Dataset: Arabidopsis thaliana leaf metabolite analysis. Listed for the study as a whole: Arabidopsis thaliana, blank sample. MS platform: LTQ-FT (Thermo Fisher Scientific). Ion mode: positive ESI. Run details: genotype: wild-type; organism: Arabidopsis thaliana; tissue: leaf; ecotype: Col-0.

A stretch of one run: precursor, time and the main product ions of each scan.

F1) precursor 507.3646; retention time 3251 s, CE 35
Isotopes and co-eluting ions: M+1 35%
(195.197 98%), (196.183 15%), (229.137 3%), (251.163 100%), (252.260 10%), (313.360 18%), (335.262 6%), (406.217 2%), (461.347 2%), (482.832 2%), (483.735 2%), (488.252 4%), (489.412 2%), (497.668 2%)

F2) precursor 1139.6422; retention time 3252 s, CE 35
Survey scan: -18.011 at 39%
(1010.587 3%), (1011.747 2%), (1053.492 3%), (1054.544 2%), (1079.662 8%), (1081.572 100%), (1082.604 54%), (1083.598 7%), (1111.696 4%), (1112.641 2%), (1119.672 2%), (1121.063 7%), (1121.772 33%), (1122.731 23%)

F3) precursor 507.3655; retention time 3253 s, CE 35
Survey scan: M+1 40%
(195.216 89%), (196.081 6%), (251.093 100%), (252.132 8%), (313.297 27%), (314.295 4%), (335.241 2%), (368.189 2%), (448.361 2%), (465.959 3%), (488.571 11%), (489.349 3%), (490.212 2%), (494.102 2%)

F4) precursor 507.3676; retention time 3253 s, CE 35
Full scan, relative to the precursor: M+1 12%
(195.190 100%), (196.204 6%), (229.243 2%), (251.135 78%), (252.251 11%), (279.053 1%), (313.201 26%), (314.378 3%), (405.367 1%), (448.193 2%), (461.356 1%), (470.899 1%), (488.312 2%), (488.946 3%)

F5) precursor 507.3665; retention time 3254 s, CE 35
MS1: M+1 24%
(195.088 99%), (196.210 8%), (251.198 100%), (252.201 13%), (283.292 2%), (313.309 31%), (314.346 5%), (335.257 4%), (462.784 1%), (477.785 1%), (488.313 5%)

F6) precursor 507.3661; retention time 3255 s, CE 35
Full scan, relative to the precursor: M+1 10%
(195.090 100%), (196.179 8%), (251.132 87%), (252.240 12%), (313.218 21%), (314.292 4%), (317.396 1%), (335.237 3%), (391.276 1%), (459.415 3%), (462.521 3%), (466.002 2%), (480.199 2%), (488.812 6%)

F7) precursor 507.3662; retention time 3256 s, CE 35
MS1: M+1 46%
(195.109 100%), (229.243 4%), (251.226 91%), (252.226 9%), (283.120 1%), (305.298 1%), (313.287 25%), (314.289 5%), (373.261 2%), (460.415 2%), (463.250 1%), (484.535 1%), (487.341 1%), (488.664 3%)

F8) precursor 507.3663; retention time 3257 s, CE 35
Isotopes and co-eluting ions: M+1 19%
(195.148 100%), (196.138 6%), (229.177 2%), (251.126 96%), (252.123 10%), (257.307 2%), (313.343 20%), (314.317 6%), (335.198 4%), (420.707 2%), (461.488 2%), (467.792 3%), (488.555 5%), (490.897 3%)

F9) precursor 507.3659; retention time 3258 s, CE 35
(195.151 100%), (196.194 7%), (229.111 2%), (251.217 88%), (252.271 9%), (313.337 23%), (314.342 4%), (333.220 2%), (335.186 3%), (381.260 3%), (447.417 2%), (452.518 2%), (488.454 4%), (489.227 2%)

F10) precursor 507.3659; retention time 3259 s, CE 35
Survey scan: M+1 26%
(195.122 100%), (196.195 8%), (197.118 1%), (229.145 2%), (251.156 87%), (252.140 6%), (283.143 1%), (313.349 21%), (335.190 7%), (392.306 1%), (450.212 2%), (466.100 1%), (473.577 2%), (489.418 2%)

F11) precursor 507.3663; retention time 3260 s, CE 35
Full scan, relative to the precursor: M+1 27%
(195.143 100%), (196.216 9%), (229.255 3%), (251.126 90%), (252.152 11%), (313.214 28%), (314.185 3%), (335.354 7%), (351.331 1%), (445.472 1%), (463.531 2%), (470.221 1%), (489.112 2%), (497.235 2%)

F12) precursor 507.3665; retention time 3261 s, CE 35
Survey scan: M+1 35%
(195.220 100%), (196.154 11%), (251.231 99%), (252.223 17%), (313.371 32%), (314.229 5%), (335.268 6%), (392.431 2%), (422.938 2%), (433.450 3%), (435.091 1%), (447.302 2%), (484.991 2%), (489.566 2%)

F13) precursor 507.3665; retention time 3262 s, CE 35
(195.182 90%), (196.243 6%), (229.254 1%), (251.114 100%), (252.011 10%), (313.195 27%), (314.283 5%), (335.354 2%), (386.727 1%), (453.277 1%), (485.332 1%), (488.081 5%), (491.265 1%), (499.355 2%)

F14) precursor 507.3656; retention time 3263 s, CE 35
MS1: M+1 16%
(195.124 100%), (196.181 8%), (229.243 2%), (237.734 2%), (251.140 89%), (252.196 11%), (313.270 18%), (314.290 4%), (335.289 6%), (381.449 3%), (460.940 2%), (483.284 3%), (488.265 4%), (488.968 6%)

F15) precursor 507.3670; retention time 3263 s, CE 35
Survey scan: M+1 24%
(195.152 88%), (196.162 7%), (226.165 1%), (229.154 2%), (251.100 100%), (252.145 10%), (313.329 19%), (320.707 1%), (335.214 2%), (336.272 2%), (488.439 1%), (489.258 2%)

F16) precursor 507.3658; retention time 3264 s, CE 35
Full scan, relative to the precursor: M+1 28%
(195.131 100%), (229.243 6%), (251.112 76%), (252.264 12%), (313.339 31%), (342.135 2%), (386.164 1%), (389.420 1%), (408.106 2%), (424.317 1%), (486.495 1%), (488.724 2%)

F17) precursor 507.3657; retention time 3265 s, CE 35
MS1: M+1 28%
(195.167 95%), (196.227 8%), (230.178 1%), (251.172 100%), (252.148 7%), (283.269 2%), (313.226 20%), (314.319 4%), (371.325 2%), (407.419 1%), (488.043 1%), (488.980 2%)

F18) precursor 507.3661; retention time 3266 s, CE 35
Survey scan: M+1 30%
(195.196 94%), (196.168 8%), (229.249 4%), (251.135 100%), (252.214 8%), (313.211 23%), (314.305 2%), (335.349 5%), (464.891 2%), (479.015 1%), (484.234 1%), (488.349 2%), (489.291 1%), (490.100 3%)

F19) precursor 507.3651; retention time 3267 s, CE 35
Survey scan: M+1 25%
(195.143 100%), (229.246 2%), (251.119 88%), (252.130 8%), (257.280 2%), (313.263 23%), (314.324 3%), (335.284 5%), (487.832 3%), (488.972 4%), (491.080 2%)

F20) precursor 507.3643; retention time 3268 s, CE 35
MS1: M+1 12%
(195.219 100%), (196.117 11%), (229.082 2%), (251.222 86%), (252.294 7%), (279.293 1%), (313.311 23%), (335.361 6%), (381.314 1%), (461.437 1%), (486.844 2%), (488.087 2%), (489.095 1%), (497.670 2%)

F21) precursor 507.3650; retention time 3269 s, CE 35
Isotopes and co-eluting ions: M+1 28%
(195.119 100%), (196.231 8%), (251.242 92%), (252.252 14%), (313.282 25%), (314.252 6%), (335.196 3%), (347.399 1%), (386.344 2%), (415.700 2%), (476.808 3%), (480.376 1%), (488.398 4%), (497.796 2%)

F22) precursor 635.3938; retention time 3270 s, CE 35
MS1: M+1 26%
(287.244 22%), (288.107 4%), (315.140 100%), (316.276 17%), (343.147 50%), (344.245 11%), (371.207 74%), (372.337 16%), (618.962 2%), (621.990 1%)

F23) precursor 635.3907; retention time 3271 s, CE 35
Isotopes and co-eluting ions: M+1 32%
(287.234 20%), (288.336 6%), (315.210 100%), (316.221 17%), (343.254 53%), (344.213 11%), (371.173 76%), (372.286 13%)

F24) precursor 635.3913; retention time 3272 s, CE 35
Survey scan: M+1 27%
(287.248 20%), (315.237 100%), (316.296 14%), (343.300 53%), (344.253 7%), (371.186 71%), (372.268 18%), (621.645 1%)

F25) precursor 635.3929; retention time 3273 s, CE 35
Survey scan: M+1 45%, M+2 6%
(287.276 22%), (288.197 2%), (315.239 100%), (316.263 24%), (343.169 61%), (344.187 5%), (371.183 75%), (372.298 11%), (582.521 2%), (602.308 1%), (616.284 1%), (617.100 1%)

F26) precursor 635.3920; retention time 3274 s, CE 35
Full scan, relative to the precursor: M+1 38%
(287.106 21%), (288.217 2%), (315.200 100%), (316.254 13%), (343.211 39%), (344.287 8%), (371.224 66%), (372.316 11%)

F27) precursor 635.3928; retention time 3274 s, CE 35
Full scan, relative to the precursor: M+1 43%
(287.140 15%), (288.155 2%), (315.172 100%), (316.278 16%), (343.192 46%), (344.310 10%), (371.225 70%), (372.322 14%)

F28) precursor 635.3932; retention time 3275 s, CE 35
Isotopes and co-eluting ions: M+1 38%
(287.224 14%), (288.193 5%), (315.192 100%), (316.297 17%), (343.140 46%), (344.212 9%), (371.207 79%), (372.342 18%), (567.194 1%), (612.795 3%)

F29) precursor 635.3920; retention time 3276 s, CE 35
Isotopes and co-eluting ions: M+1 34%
(287.229 14%), (288.284 3%), (315.131 100%), (316.249 18%), (321.275 2%), (343.209 48%), (344.285 8%), (371.184 78%), (372.292 14%), (397.377 1%), (566.268 2%), (603.340 1%)

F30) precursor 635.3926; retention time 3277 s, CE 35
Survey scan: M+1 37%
(275.210 1%), (287.228 21%), (288.181 1%), (315.202 100%), (316.244 15%), (321.251 1%), (343.162 48%), (344.178 9%), (371.143 67%), (372.302 11%), (616.511 1%), (622.628 1%)
